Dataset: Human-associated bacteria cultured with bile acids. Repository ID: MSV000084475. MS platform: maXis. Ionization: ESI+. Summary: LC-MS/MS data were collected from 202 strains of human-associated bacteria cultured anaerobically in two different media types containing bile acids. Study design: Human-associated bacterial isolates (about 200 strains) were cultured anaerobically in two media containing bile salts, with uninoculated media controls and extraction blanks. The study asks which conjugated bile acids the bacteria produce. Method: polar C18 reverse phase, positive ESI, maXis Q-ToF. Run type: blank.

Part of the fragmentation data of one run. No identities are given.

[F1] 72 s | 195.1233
(135.0448 100)
(107.0480 79)
(84.9598 21)
(108.0566 17)
(188.9260 15)
(160.9138 15)
(137.1104 12)
(170.9644 11)
(116.9656 11)
(138.0547 11)
(80.9495 11)
(149.9321 11)
(141.9681 10)
(77.0367 10)
(143.0011 10)
(146.9362 10)
(156.9700 10)
(174.9728 10)
(90.9010 9)
(96.9359 9)
(170.9139 9)
(98.0573 8)

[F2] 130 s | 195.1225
(135.0438 100)
(188.9265 14)
(113.9630 12)
(107.0486 12)
(79.0521 10)
(136.9280 9)
(168.9264 9)
(188.9819 6)
(176.9775 6)
(98.0617 6)
(119.9411 6)
(84.9609 6)
(176.9187 5)
(81.0693 5)
(172.9462 5)
(136.0522 5)
(146.9375 5)
(168.8588 5)
(128.9847 5)
(152.9533 5)
(123.0817 4)
(124.9577 4)

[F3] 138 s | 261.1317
(261.1341 100)
(184.9922 15)
(181.0955 13)
(163.9816 11)
(133.9568 10)
(217.0019 9)
(84.9598 9)
(176.8807 9)
(134.0719 8)
(118.9143 8)
(174.8830 8)
(120.9944 8)
(226.9878 8)
(215.0496 7)
(206.9278 7)
(203.0242 7)
(177.0874 7)
(197.0230 7)
(83.9292 6)
(188.0651 6)
(258.8873 6)
(156.9527 4)

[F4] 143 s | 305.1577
(305.1559 100)
(134.9714 14)
(247.9081 13)
(187.8751 13)
(146.8880 11)
(164.9934 11)
(210.8707 10)
(172.9537 10)
(88.0440 10)
(197.0591 10)
(201.9186 10)
(220.8786 10)
(227.8925 10)
(214.9143 9)
(292.1059 9)
(257.0615 8)
(168.9093 8)
(152.0812 8)
(176.8891 8)
(215.0595 8)
(262.8832 7)
(217.8611 7)

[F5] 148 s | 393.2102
(393.2108 100)
(329.1822 15)
(351.9164 11)
(347.1942 11)
(180.9332 9)
(314.9374 9)
(222.0006 8)
(277.1190 8)
(225.9692 8)
(192.9420 7)
(218.1283 7)
(130.9989 7)
(292.9889 7)
(372.9588 7)
(147.0743 7)
(331.0299 7)
(194.9774 6)
(297.7025 6)
(371.0132 6)
(311.1760 6)
(276.2944 6)
(305.0219 6)

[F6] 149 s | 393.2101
(393.2081 100)
(117.0651 25)
(208.8657 16)
(232.0158 14)
(190.9601 13)
(276.8456 12)
(219.0588 12)
(371.9210 12)
(348.2005 12)
(317.9614 11)
(269.9031 11)
(299.0793 11)
(172.8907 10)
(164.9166 9)
(225.0775 9)
(312.9038 9)
(241.0162 9)
(260.8918 9)
(309.1967 9)
(90.9456 9)
(261.9277 9)
(380.7941 9)

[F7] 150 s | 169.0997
(84.9605 100)
(105.0705 15)
(88.9503 15)
(102.9776 14)
(113.9635 13)
(96.9379 13)
(96.0759 11)
(131.0520 11)
(118.9190 10)
(120.9829 10)
(152.0692 10)
(156.9629 9)
(121.0792 8)
(80.9448 7)

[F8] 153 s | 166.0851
(84.9598 100)
(124.0866 13)
(164.1424 9)
(78.9261 8)
(120.0825 8)
(121.0279 8)
(127.9887 8)
(121.0181 7)
(104.9565 7)
(148.0954 7)
(82.9321 6)
(122.0856 6)
(106.9609 6)
(133.9377 5)

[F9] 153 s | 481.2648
(481.2648 100)
(332.8784 13)
(237.9362 12)
(199.0427 11)
(266.9651 11)
(80.9490 11)
(262.9102 10)
(154.9352 10)
(153.0233 10)
(353.2075 10)
(308.9282 9)
(208.8947 9)
(228.8999 9)
(319.1469 9)
(479.1905 9)
(356.8992 8)
(360.8681 8)
(411.9333 8)
(288.7973 8)
(155.0872 8)
(167.0413 8)
(295.9254 8)

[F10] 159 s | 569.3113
(569.3185 100)
(297.3022 14)
(419.7777 13)
(259.1319 12)
(301.0395 12)
(465.1565 12)
(383.0403 11)
(428.2153 11)
(521.7807 11)
(389.0926 10)
(248.9173 10)
(393.9802 10)
(448.3997 10)
(86.0977 9)
(223.0145 9)
(330.0934 9)
(353.8581 9)
(282.9016 8)
(489.7633 8)
(340.9359 8)
(347.0215 8)
(118.9966 8)

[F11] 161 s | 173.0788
(90.9026 100)
(84.9583 21)
(113.9443 17)
(103.0532 15)
(117.9052 13)
(137.9821 13)
(131.9257 13)
(136.9291 13)
(107.9502 12)
(109.9307 12)
(149.9337 12)
(108.9867 12)
(97.9902 11)
(147.9448 10)
(140.9516 10)
(127.0529 9)
(157.9939 9)
(88.9093 9)
(92.8971 9)
(133.9296 7)
(149.9704 6)
(89.9040 5)

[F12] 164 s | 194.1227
(135.0446 100)
(107.0476 45)
(170.9157 18)
(84.9614 12)
(138.1015 12)
(108.0540 11)
(112.9568 11)
(143.9639 10)
(100.0169 9)
(83.9512 9)
(170.9613 9)
(136.9257 8)
(143.0949 8)
(85.9434 8)
(168.9263 8)
(171.9875 8)
(136.0481 7)
(147.0380 7)
(85.0274 7)
(183.9145 7)
(186.9593 6)
(82.9315 6)

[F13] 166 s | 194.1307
(135.0430 100)
(107.0505 30)
(136.0478 20)
(90.9042 16)
(179.0079 11)
(192.0306 9)
(84.9594 8)
(150.9368 8)
(189.0926 8)
(170.9159 8)
(175.1512 7)
(154.9433 7)
(133.0665 7)
(134.0625 7)
(105.0676 7)
(188.9713 7)
(131.0016 6)
(85.9626 6)
(108.0528 6)
(171.0677 6)
(169.1301 6)
(105.9974 6)

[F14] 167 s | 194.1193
(107.0497 100)
(135.0429 81)
(194.1174 21)
(90.9023 12)
(136.0504 12)
(108.0504 12)
(168.9265 10)
(188.9249 8)
(128.9464 7)
(147.0957 7)
(175.9109 6)
(118.9862 6)
(109.0551 6)
(80.0458 6)
(76.9275 5)
(182.9147 5)
(131.9203 4)
(118.9344 3)
(186.9392 3)

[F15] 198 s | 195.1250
(135.0450 100)
(107.0504 59)
(154.9386 15)
(106.9243 11)
(188.9295 11)
(90.9495 11)
(151.0057 9)
(133.9458 9)
(82.9424 9)
(166.9322 9)
(141.1396 8)
(105.0688 8)
(155.0000 8)
(133.0644 8)
(132.8855 7)
(163.0602 7)
(174.9715 7)
(113.9888 7)
(170.9175 7)
(130.0453 7)
(173.0098 7)
(100.0767 5)

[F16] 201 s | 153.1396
(153.1395 100)
(98.0585 13)
(114.9648 11)
(84.9657 10)
(79.0564 10)
(109.1000 9)
(113.9503 8)
(96.0768 7)
(108.0854 6)
(109.0520 6)
(90.9031 6)
(125.1062 4)

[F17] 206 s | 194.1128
(135.0448 100)
(107.0480 39)
(136.0479 15)
(186.9359 9)
(121.0686 7)
(164.1064 6)
(130.9610 6)
(86.9894 6)
(154.9392 6)
(136.9173 5)
(141.9490 5)
(167.1489 5)
(135.0085 4)
(92.9026 4)
(130.9320 3)
(151.1267 3)

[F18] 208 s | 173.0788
(90.9029 100)
(92.8992 30)
(150.0163 22)
(149.9442 18)
(152.1898 15)
(108.9170 15)
(170.9682 14)
(116.0068 11)
(119.9374 10)
(97.0097 10)
(84.9593 9)
(102.9465 9)
(105.0727 9)
(131.0172 8)
(88.9802 8)
(91.9045 8)
(97.9931 8)
(99.0036 8)
(116.9263 8)
(118.9165 8)
(154.0000 8)
(126.9982 7)

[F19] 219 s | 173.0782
(90.9030 100)
(92.8994 20)
(84.9584 15)
(104.0101 13)
(99.0035 12)
(88.9803 9)
(108.9111 9)
(146.9966 9)
(105.0375 9)
(105.0681 9)
(148.0659 9)
(139.0864 8)
(158.0012 8)
(116.9304 8)
(130.0657 8)
(88.9065 8)
(146.0575 7)
(149.9341 7)
(157.0735 6)
(131.9339 5)

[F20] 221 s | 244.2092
(244.2071 100)
(85.9451 24)
(84.9620 22)
(188.9041 21)
(88.0736 21)
(82.0630 16)
(123.9493 14)
(143.9936 14)
(171.0683 13)
(175.1470 13)
(150.9388 12)
(151.0194 12)
(171.9992 12)
(134.9048 12)
(179.0051 11)
(216.9302 11)
(232.9430 11)
(102.0910 11)
(161.9556 11)
(228.2297 11)
(130.9191 10)
(85.0979 10)

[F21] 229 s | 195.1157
(135.0440 100)
(107.0491 43)
(84.9593 12)
(175.0297 9)
(82.9324 6)
(182.0447 6)
(74.9754 6)
(108.0543 6)
(91.0562 5)
(136.9300 5)
(151.1190 5)
(109.9556 5)
(136.0455 5)
(102.9468 5)
(155.0403 5)
(153.0362 4)
(79.0553 4)
(82.0628 4)
(120.9169 4)
(133.9468 4)
(154.0720 4)
(174.9719 4)

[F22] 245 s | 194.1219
(135.0447 100)
(107.0490 97)
(136.0495 27)
(194.1203 26)
(90.9041 13)
(127.0489 12)
(150.1143 11)
(84.9559 10)
(170.9125 10)
(152.9357 10)
(126.9678 9)
(100.9919 9)
(114.9485 9)
(151.0230 8)
(99.9555 8)
(131.9490 8)
(119.9597 7)
(83.9259 7)
(150.9857 7)
(81.0691 6)
(127.9607 6)
(95.0477 5)

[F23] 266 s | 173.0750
(90.9033 100)
(133.9293 28)
(101.9394 19)
(92.9007 14)
(150.0139 14)
(82.9828 13)
(148.1174 11)
(104.0074 10)
(107.9507 10)
(93.0711 10)
(145.9331 10)
(167.9460 9)
(105.0299 9)
(116.9947 9)
(131.9302 9)
(78.9946 8)
(81.9956 8)
(149.9384 8)
(146.0608 7)
(110.9118 7)
(88.0150 6)

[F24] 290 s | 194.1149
(135.0439 100)
(107.0482 44)
(108.0528 14)
(136.0473 11)
(128.9713 9)
(83.9418 7)
(88.0206 7)
(134.9365 7)
(178.9196 7)
(138.0622 6)
(109.1012 6)
(133.0290 6)
(99.9879 6)
(133.9712 6)
(152.9036 6)
(116.9340 5)
(172.0269 5)
(84.9600 4)
(149.0664 4)
(183.9187 4)
(110.9754 4)
(124.9909 4)

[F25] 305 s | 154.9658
(153.1398 100)
(96.0791 17)
(110.0738 15)
(98.0830 15)
(102.9457 12)
(111.0933 12)
(78.9852 11)
(115.9385 9)
(90.9484 9)
(96.9369 7)
(123.0138 5)

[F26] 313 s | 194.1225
(107.0487 100)
(135.0448 87)
(194.1187 14)
(98.0597 10)
(176.9958 9)
(160.9123 8)
(95.0495 8)
(112.1085 8)
(113.9687 8)
(126.0909 8)
(84.9610 8)
(133.9503 8)
(149.0267 7)
(149.0489 7)
(119.9500 7)
(189.0540 7)
(176.8926 6)
(135.0937 6)
(192.0652 6)
(134.0575 6)
(164.8915 6)
(188.9233 5)

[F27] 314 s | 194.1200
(135.0448 100)
(107.0496 25)
(194.1170 15)
(134.0571 12)
(136.0486 10)
(180.9829 8)
(141.9019 7)
(168.9283 7)
(93.8992 7)
(188.9226 7)
(159.0824 6)
(136.9601 6)
(79.0565 6)
(80.9908 6)
(134.9929 6)
(140.9823 5)
(90.9024 5)
(149.0980 5)
(133.9003 5)
(122.0956 4)
(84.9574 4)
(105.0711 3)

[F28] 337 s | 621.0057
(540.0073 100)
(477.9926 41)
(558.0159 32)
(475.9969 30)
(393.9707 27)
(455.9897 26)
(415.9727 14)
(395.9680 14)
(541.0074 13)
(331.9565 10)
(329.9587 10)
(289.9457 9)
(457.9816 8)
(351.9581 7)
(333.9491 7)
(413.9794 7)
(248.9803 7)
(274.9311 7)
(270.0017 6)
(291.9485 6)
(206.9678 6)
(559.0168 5)

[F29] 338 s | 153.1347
(125.1092 100)
(101.9415 98)
(111.0915 86)
(113.9607 81)
(94.0283 70)
(110.9150 65)
(82.0657 61)
(118.9868 61)

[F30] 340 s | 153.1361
(153.1391 100)
(125.1075 12)
(98.0821 8)
(84.9370 8)
(142.0189 7)
(86.9752 6)
(119.9658 6)

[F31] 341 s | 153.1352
(118.9253 100)
(83.9292 95)
(118.9739 95)
(128.9493 76)
(97.9897 75)
(125.1051 73)
(138.1184 73)
(96.0779 71)
(99.9231 60)
(100.9565 58)
(115.9436 56)
(110.0219 36)

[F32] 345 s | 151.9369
(125.1077 100)
(107.9305 89)
(115.0007 89)
(133.9520 67)
(95.0862 58)
(98.0624 56)
(84.9366 51)
(123.0779 40)
(137.1051 33)

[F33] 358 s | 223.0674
(191.0020 100)
(207.0292 85)
(209.0273 41)
(136.9141 39)
(172.9664 39)
(177.0090 37)
(156.9789 36)
(97.9443 35)
(184.8921 35)
(84.9590 32)
(219.0511 29)
(110.9774 28)
(139.1120 27)
(208.0902 27)
(119.0876 26)
(167.0741 25)
(94.9723 25)
(111.0442 25)
(204.0115 25)
(139.0059 24)
(92.9486 24)
(178.8937 24)

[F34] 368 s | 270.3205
(186.2213 100)
(184.2095 30)
(132.9583 27)
(160.8847 26)
(85.0984 25)
(145.0012 25)
(170.0338 25)
(262.9204 22)
(122.0423 22)
(245.8931 21)
(152.9282 20)
(187.2260 20)
(222.1457 20)
(203.9275 20)
(241.1019 19)
(157.8939 19)
(199.0417 19)
(229.0735 18)
(118.9037 17)
(224.1335 17)
(136.0484 17)
(183.0679 17)

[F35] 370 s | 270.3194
(270.3158 100)
(186.2241 49)
(102.1271 19)
(139.0737 9)
(222.1398 8)
(177.1116 7)
(80.0548 7)
(225.0529 7)
(209.8917 7)
(253.0988 6)
(102.9537 6)
(187.2281 6)
(85.0240 5)
(114.9560 5)
(207.8891 5)
(254.2459 5)
(170.9145 5)
(229.0530 5)
(121.0991 4)
(217.0500 4)
(232.2541 4)

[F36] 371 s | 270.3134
(270.3153 100)
(186.2219 24)
(102.1300 8)
(135.9685 6)
(165.9763 6)
(199.0441 6)
(210.9903 6)
(218.8674 5)
(131.9510 5)
(184.2109 5)
(149.9872 4)
(105.0011 4)
(114.1290 4)
(121.0713 4)
(136.9578 4)
(84.9581 4)
(109.0886 4)
(164.9283 4)
(254.9576 4)
(188.8804 4)
(174.9156 3)
(194.1046 3)

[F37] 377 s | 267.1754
(222.1403 100)
(102.1263 77)
(259.1097 68)
(219.1708 60)
(242.1521 58)
(194.0418 54)
(212.9225 53)
(103.1321 49)
(186.2151 47)
(200.9252 46)
(244.9632 46)
(192.9143 43)
(195.1214 42)
(234.0685 40)
(212.1015 39)
(249.1010 31)
(123.1189 29)
(245.0682 24)

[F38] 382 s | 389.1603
(247.0451 100)
(211.0243 51)
(229.0360 41)
(248.0465 36)
(91.0533 29)
(305.0712 29)
(323.0779 29)
(287.0553 19)
(325.0544 15)
(288.0580 11)
(269.0502 10)
(213.0248 9)
(184.8905 9)
(263.1134 8)
(271.0262 8)
(243.0346 6)
(169.0246 6)
(133.0980 6)
(387.2988 6)
(386.3951 5)
(270.0468 5)
(193.0193 5)

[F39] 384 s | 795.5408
(795.5375 100)
(184.0762 11)
(732.0059 7)
(193.9390 7)
(213.1164 6)
(531.2676 6)
(686.7079 6)
(198.9414 6)
(556.5599 6)
(120.0820 6)
(411.9988 6)
(142.9974 6)
(420.7010 6)
(486.8571 6)
(117.9605 5)
(711.9962 5)
(471.0762 5)
(358.7655 5)
(359.2160 5)
(477.1734 5)
(517.2570 5)
(538.4886 5)

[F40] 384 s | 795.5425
(795.5440 100)
(184.0741 19)
(511.2888 10)
(641.9296 9)
(648.9416 8)
(540.2955 7)
(185.1157 7)
(224.8906 7)
(512.0778 6)
(538.5060 6)
(793.5087 6)
(305.8626 6)
(378.0122 6)
(417.9662 6)
(451.2163 6)
(539.2712 6)
(142.9524 6)
(344.2477 6)
(282.2858 5)
(757.0193 5)
(758.8885 5)
(779.5320 5)

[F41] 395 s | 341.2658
(341.2676 100)
(136.1186 19)
(184.0717 13)
(181.0383 11)
(135.0116 9)
(150.1316 9)
(111.1123 9)
(173.9825 8)
(237.2481 8)
(173.0949 8)
(264.2747 7)
(123.0820 6)
(185.1255 6)
(339.2598 6)
(143.1276 6)
(155.1104 6)
(128.1395 6)
(129.1121 6)
(282.8401 6)
(164.1521 6)
(242.8868 6)
(154.0148 5)

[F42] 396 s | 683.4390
(683.4342 100)
(314.1111 7)
(442.1057 6)
(478.2618 6)
(322.7143 5)
(582.9859 5)
(427.1531 5)
(200.9487 5)
(256.9425 5)
(260.1084 5)
(279.0829 5)
(83.0589 4)
(355.2586 4)
(221.0536 4)
(252.0610 4)
(405.3002 3)
(354.9484 3)
(412.0479 3)
(340.9732 3)
(488.2057 3)
(323.9140 3)
(296.1034 3)

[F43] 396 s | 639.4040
(404.7642 100)
(342.7743 98)
(596.1445 93)
(173.0194 91)
(381.1597 91)
(437.2067 89)
(175.0336 84)
(549.0098 84)
(193.1234 82)
(119.0850 80)
(226.0517 80)
(521.9667 80)
(515.2750 77)
(323.0493 75)
(381.7983 75)
(438.1782 75)
(597.1486 75)
(354.9082 73)
(443.0029 73)
(542.9995 73)
(397.2765 70)
(410.3348 70)

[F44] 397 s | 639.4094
(639.4122 100)
(331.2272 8)
(637.1105 8)
(604.3408 6)
(548.1302 5)
(162.9972 5)
(167.1040 5)
(117.0897 4)
(184.0751 4)
(357.1464 4)
(221.1184 4)
(325.1774 4)
(415.1982 4)
(404.7461 4)
(188.0668 4)
(402.8466 4)
(118.9669 4)
(368.2434 4)
(547.1583 4)
(422.2058 3)
(503.7797 3)
(382.7433 3)

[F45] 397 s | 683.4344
(683.4340 100)
(171.1181 16)
(463.9961 13)
(666.9577 12)
(200.1040 11)
(308.8057 11)
(397.3093 10)
(148.9353 10)
(516.1743 10)
(591.3132 9)
(264.2622 9)
(236.9055 9)
(313.2704 9)
(379.2127 9)
(295.1155 8)
(355.2544 8)
(638.1968 8)
(625.0147 8)
(570.0363 8)
(531.1676 8)
(598.9626 8)
(234.0764 7)

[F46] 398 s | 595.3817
(595.3825 100)
(129.0703 11)
(335.0279 9)
(505.0645 8)
(187.0784 8)
(135.9736 7)
(359.0697 7)
(381.1966 7)
(387.9398 7)
(423.9971 7)
(521.5419 6)
(239.9086 6)
(477.1754 6)
(313.3383 6)
(277.2102 6)
(415.0343 6)
(531.9536 6)
(480.3286 5)
(365.1657 5)
(592.3143 5)
(90.9776 5)
(181.0784 5)

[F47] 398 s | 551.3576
(551.3510 100)
(263.8895 14)
(133.0751 13)
(186.0872 12)
(111.0495 11)
(131.0488 11)
(513.3182 11)
(210.9713 10)
(425.0722 10)
(433.2423 10)
(89.0584 10)
(266.1287 10)
(444.7369 9)
(505.3457 9)
(193.0548 8)
(217.0894 8)
(123.0784 8)
(181.0437 8)
(184.8919 8)
(435.0002 8)
(80.9464 8)
(221.9062 8)

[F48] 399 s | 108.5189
(97.0093 100)
(106.0166 42)
(78.9991 26)
(88.0066 18)
(87.0025 9)

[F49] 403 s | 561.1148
(561.1075 100)
(505.2358 40)
(341.0333 38)
(90.9753 35)
(559.2752 35)
(97.1041 28)
(559.5251 28)
(250.1811 26)
(319.2195 26)
(364.2316 25)
(209.0760 25)
(307.1510 24)
(229.0047 24)
(212.0116 23)
(377.3459 23)
(450.6598 22)
(468.1924 22)
(343.2286 21)
(158.0247 21)
(431.2076 21)
(286.9862 20)
(519.1284 19)

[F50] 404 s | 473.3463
(473.3477 100)
(213.0538 11)
(196.9192 10)
(380.0974 9)
(193.2457 8)
(115.0571 8)
(182.8960 7)
(185.8863 7)
(184.0746 7)
(128.9532 6)
(314.0345 6)
(90.9732 6)
(289.0880 6)
(110.0698 6)
(145.1125 6)
(298.0410 6)
(303.1121 5)
(375.9913 5)
(162.9088 5)
(470.8446 5)
(224.8846 5)
(191.0666 4)

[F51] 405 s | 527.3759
(283.2618 100)
(525.3441 89)
(90.9752 49)
(283.1183 43)
(258.9240 35)
(259.0278 34)
(284.8177 34)
(457.3364 34)
(490.9995 34)
(277.9812 33)
(400.9911 33)
(435.7832 30)
(297.1317 30)
(312.1321 29)
(162.9069 28)
(78.9834 27)
(167.0346 27)
(242.9356 27)
(129.0716 25)
(237.0024 25)
(272.9764 25)
(389.8602 25)

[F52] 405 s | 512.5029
(256.2636 100)
(283.2652 90)
(284.2660 61)
(512.4967 56)
(257.2626 52)
(103.0792 20)
(311.2890 19)
(274.2731 18)
(307.1677 16)
(184.8870 15)
(173.0258 15)
(221.1857 13)
(158.9570 12)
(320.2179 12)
(262.8683 12)
(311.1390 12)
(343.1362 11)
(89.0541 11)
(344.8103 11)
(138.9869 10)
(151.1521 10)
(328.0022 10)

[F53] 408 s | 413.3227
(413.3227 100)
(411.3086 19)
(119.0875 11)
(157.0881 11)
(246.2338 11)
(162.9116 10)
(160.9923 10)
(269.1057 9)
(379.2879 9)
(355.2873 8)
(184.0779 8)
(211.0933 7)
(264.2722 7)
(113.0921 7)
(211.9796 7)
(138.9482 7)
(344.2284 7)
(233.1521 7)
(139.1124 6)
(160.9768 6)
(287.7557 5)

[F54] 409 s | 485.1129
(485.1135 100)
(207.0330 4)
(223.0663 3)
(225.0416 3)
(75.0427 2)
(107.0874 2)
(135.1211 2)
(483.3138 2)
(155.1058 2)
(177.1134 2)
(263.0479 2)
(438.2630 2)
(229.0467 2)
(283.0558 2)
(198.8745 2)
(301.0678 2)
(283.0042 2)
(266.1345 2)
(299.0621 2)
(442.3181 2)
(229.2376 2)
(385.1849 2)

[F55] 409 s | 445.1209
(443.3348 100)
(167.0549 33)
(225.0451 20)
(149.0445 19)
(147.0643 15)
(168.0581 13)
(359.0369 13)
(91.0561 12)
(341.0193 10)
(184.0725 10)
(184.8838 9)
(348.1167 8)
(302.0480 7)
(387.2519 7)
(261.1306 7)
(286.0027 7)
(345.2751 7)
(360.0260 6)
(397.9800 6)
(301.9246 6)
(131.0475 6)
(283.0266 6)

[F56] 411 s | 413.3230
(413.3227 100)
(184.0717 15)
(209.0778 8)
(411.2996 6)
(238.9355 5)
(165.0880 5)
(199.0615 5)
(158.9743 5)
(392.2863 4)
(305.2867 4)
(166.9867 4)
(184.8903 4)
(137.0678 3)
(409.0443 3)
(369.2790 3)
(343.2164 3)
(369.7642 3)
(275.1255 3)
(132.9814 2)
(296.3306 2)

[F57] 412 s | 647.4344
(647.4412 100)
(264.2801 13)
(174.0214 10)
(645.4086 10)
(142.0301 9)
(479.7535 9)
(284.8083 9)
(95.0836 8)
(479.1877 8)
(645.4465 8)
(420.3054 7)
(184.8848 7)
(140.9687 7)
(510.5741 7)
(127.1449 7)
(363.2146 7)
(234.8730 6)
(252.2692 6)
(272.9860 6)
(337.1696 6)
(551.6513 6)
(395.2644 6)

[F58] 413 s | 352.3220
(335.2921 100)
(82.0741 80)
(295.1114 79)
(155.1408 74)
(95.0834 73)
(169.9884 73)
(341.1322 70)
(258.8666 65)
(278.1566 65)
(107.0868 64)
(121.0994 62)
(109.0994 61)
(200.1246 61)
(79.0542 56)
(306.2799 56)
(227.1042 55)
(184.0757 52)
(350.2355 52)
(80.9469 44)
(209.1917 44)
(289.2800 39)
(272.8770 38)

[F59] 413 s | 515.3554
(515.3530 100)
(256.2652 25)
(513.2990 12)
(512.5002 12)
(513.3727 11)
(413.3192 11)
(390.2759 10)
(215.0409 9)
(389.2578 9)
(208.9227 9)
(125.1329 8)
(368.1201 8)
(153.1240 8)
(326.9619 8)
(283.2693 8)
(222.1469 8)
(275.0459 7)
(283.2474 7)
(226.9528 7)
(240.9105 7)
(341.1505 7)
(128.9507 7)

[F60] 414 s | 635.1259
(635.1266 100)
(633.4540 24)
(264.2727 15)
(152.9438 9)
(614.6410 9)
(343.1540 8)
(217.0851 8)
(195.0990 8)
(163.0741 8)
(232.9110 7)
(305.0155 7)
(164.9230 7)
(190.1705 7)
(248.1950 7)
(267.1173 7)
(281.1654 7)
(353.1645 7)
(209.0797 7)
(353.1199 7)
(226.9544 7)
(229.1185 7)
(499.1535 7)
